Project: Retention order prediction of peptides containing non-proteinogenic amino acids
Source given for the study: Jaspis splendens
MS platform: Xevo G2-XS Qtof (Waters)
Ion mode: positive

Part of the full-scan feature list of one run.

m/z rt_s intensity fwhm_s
143.957 595 2.7e2 2
411.362 596 4.7e2 0
521.840 596 6.0e2 1
542.846 596 4.9e2 1
90.504 596 4.0e2 1
261.182 596 2.9e2 1
111.029 596 2.8e2 2
440.360 596 2.8e2 1
439.337 596 2.8e2 1
326.685 596 4.8e2 4
945.721 596 4.1e2 1
428.363 596 3.8e2 1
261.187 596 3.1e2 1
411.354 596 5.7e2 4
100.516 596 3.0e2 1
379.303 597 4.5e2 2
191.177 597 3.0e2 2
141.983 597 2.9e2 1
112.024 597 4.2e2 1
522.831 597 3.8e2 1
1042.670 597 3.0e2 1
611.335 597 3.0e2 1
91.510 597 3.3e2 1
501.321 597 3.2e2 1
737.999 597 2.6e2 1
326.680 597 4.4e2 1
522.828 597 3.4e2 1
391.332 598 4.0e2 1
261.187 598 4.2e2 1
91.503 598 3.1e2 1
203.180 598 4.1e2 1
542.340 598 4.4e2 3
542.852 598 4.2e2 1
143.957 598 3.4e2 1
223.997 598 2.7e2 1
391.339 598 5.1e2 1
423.327 598 3.3e2 1
187.152 598 2.9e2 1
182.958 599 4.9e2 2
349.294 599 3.4e2 3
112.019 599 5.1e2 1
327.186 599 3.0e2 3
182.962 599 5.1e2 1
439.344 599 4.8e2 1
379.309 599 3.3e2 1
90.513 599 3.1e2 1
100.508 599 4.0e2 2
611.328 599 3.0e2 2
613.324 599 2.7e2 1
945.713 599 4.6e2 2
206.159 599 4.1e2 1
141.983 599 3.8e2 3
428.361 599 3.3e2 2
184.990 599 3.2e2 1
100.512 599 4.9e2 3
247.228 599 2.9e2 2
439.359 600 2.8e2 1
177.163 600 2.7e2 1
203.179 600 5.1e2 1
611.337 600 3.2e2 1
327.692 600 2.6e2 1
521.843 600 4.5e2 1
428.354 600 3.6e2 1
326.681 600 4.8e2 3
249.184 600 6.4e2 1
91.508 601 3.8e2 1
379.306 601 2.7e2 1
112.023 601 5.7e2 1
457.358 601 3.8e2 2
189.160 601 2.7e2 1
206.162 601 3.2e2 1
102.090 601 2.8e2 4
542.346 601 4.1e2 1
391.337 601 3.3e2 1
139.997 601 3.5e2 1
427.358 601 6.5e2 2
91.504 601 4.5e2 1
305.266 601 3.5e2 1
411.367 601 2.9e2 1
326.686 602 4.8e2 1
439.344 602 3.0e2 0
187.146 602 2.9e2 1
327.679 603 2.7e2 1
335.288 603 3.0e2 1
542.844 603 2.8e2 1
111.028 603 5.4e2 1
91.508 603 4.3e2 1
542.347 603 2.7e2 1
143.958 603 3.5e2 1
112.025 603 2.7e2 1
182.964 603 5.4e2 1
207.176 603 3.4e2 1
99.520 604 5.7e2 1
326.686 604 4.7e2 2
141.983 604 2.9e2 1
249.182 604 2.7e2 1
474.372 604 4.7e2 2
223.986 604 2.8e2 1
139.992 604 5.6e2 1
100.507 604 4.4e2 1
249.189 604 3.5e2 1
205.163 605 4.9e2 1
116.108 605 2.8e2 1
115.962 605 2.7e2 2
91.505 605 5.2e2 1
139.983 605 3.6e2 1
100.516 605 4.5e2 1
184.983 605 4.2e2 1
141.985 605 2.7e2 1
182.961 605 5.6e2 3
141.979 605 2.7e2 1
100.511 606 3.4e2 3
139.985 606 3.8e2 1
112.015 606 6.0e2 0
143.957 606 2.7e2 0
85.076 607 4.3e2 1
437.337 607 3.6e2 1
455.345 607 4.6e2 2
111.525 607 3.1e2 1
182.964 607 5.2e2 2
455.357 607 4.5e2 1
112.520 607 2.7e2 0
111.522 608 3.2e2 1
91.510 609 3.9e2 2
116.105 609 2.6e2 1
112.023 609 4.6e2 1
85.080 609 4.1e2 1
141.001 609 2.9e2 1
223.990 610 4.1e2 1
243.883 610 3.1e2 1
174.956 610 2.7e2 1
102.090 611 3.3e2 2
223.990 611 3.3e2 1
90.515 611 4.1e2 1
111.521 611 2.7e2 1
116.105 611 3.2e2 1
115.964 611 3.6e2 1
143.960 611 2.8e2 1
149.025 612 3.0e2 2
140.996 612 2.7e2 1
143.958 612 4.0e2 2
243.888 612 2.8e2 2
139.991 612 2.7e2 1
113.017 612 2.7e2 1
100.513 613 3.0e2 1
138.978 613 2.7e2 1
99.520 613 5.4e2 1
223.986 613 3.4e2 1
149.022 613 6.4e2 5
100.507 613 4.4e2 1
139.987 613 4.9e2 6
184.983 614 3.7e2 1
111.521 614 2.8e2 1
279.159 614 2.8e2 2
137.964 614 2.8e2 1
115.960 614 2.7e2 1
223.991 614 4.1e2 0
100.510 614 6.2e2 1
182.962 614 6.2e2 2
112.517 615 2.9e2 1
85.076 615 3.7e2 3
91.510 616 3.0e2 1
100.010 616 2.7e2 1
99.518 616 5.0e2 1
111.522 617 2.8e2 1
143.957 617 3.6e2 4
186.986 617 2.8e2 1
184.982 617 4.1e2 1
243.884 617 2.6e2 2
138.979 618 2.7e2 1
223.987 618 4.8e2 3
100.510 618 3.4e2 1
112.517 618 3.1e2 1
91.511 618 4.6e2 1
111.525 618 3.0e2 1
102.092 618 2.8e2 2
184.987 619 4.8e2 2
91.502 619 4.0e2 1
100.511 619 5.4e2 1
283.261 619 3.1e2 1
149.019 619 2.9e2 1
112.521 619 2.7e2 1
139.991 619 3.8e2 2
182.959 619 6.1e2 1
111.522 619 3.1e2 1
112.027 620 4.2e2 1
85.075 620 4.6e2 4
184.983 620 4.2e2 2
99.520 621 5.1e2 1
283.265 621 3.0e2 2
111.519 621 2.8e2 1
184.978 621 3.5e2 1
267.274 621 3.0e2 1
182.971 622 2.9e2 2
90.512 622 4.2e2 1
102.096 622 3.0e2 1
111.525 623 3.6e2 1
85.077 623 5.0e2 3
184.985 623 3.6e2 1
143.956 623 4.5e2 2
